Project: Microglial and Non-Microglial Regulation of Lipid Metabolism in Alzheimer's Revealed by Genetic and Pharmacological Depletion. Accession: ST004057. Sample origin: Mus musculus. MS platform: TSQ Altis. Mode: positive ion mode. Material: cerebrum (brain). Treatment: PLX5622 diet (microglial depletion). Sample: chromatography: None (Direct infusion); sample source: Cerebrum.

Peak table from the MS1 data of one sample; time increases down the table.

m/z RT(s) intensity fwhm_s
888.7 99 2.2e5 18
975.4 99 2.0e5 8
953.5 99 1.9e5 14
663.7 99 1.4e5 4
951.6 99 2.0e5 18
910.8 99 1.9e5 22
637.0 99 1.7e5 18
606.5 99 1.3e5 30
913.6 100 4.0e5 7
896.3 100 3.2e5 16
634.0 100 1.8e5 10
957.9 101 2.0e5 22
929.8 101 2.0e5 18
883.4 101 2.0e5 9
910.2 101 1.9e5 34
853.8 102 2.9e5 9
864.1 102 2.2e5 14
976.7 102 2.1e5 8
923.1 102 2.1e5 9
916.4 102 1.7e5 6
711.9 103 3.4e5 9
861.0 103 2.6e5 7
905.5 103 2.3e5 20
685.4 103 1.8e5 16
671.3 103 1.6e5 11
664.3 103 1.6e5 6
614.0 103 1.3e5 19
882.3 103 2.2e5 26
944.7 103 2.1e5 14
918.0 103 1.6e5 10
640.3 103 1.2e5 10
704.1 104 3.2e5 6
881.4 104 2.2e5 22
637.4 104 2.1e5 8
919.1 104 1.8e5 9
650.7 104 1.5e5 7
964.1 104 1.4e5 8
648.1 104 1.3e5 4
985.9 105 2.3e5 6
621.5 105 2.2e5 8
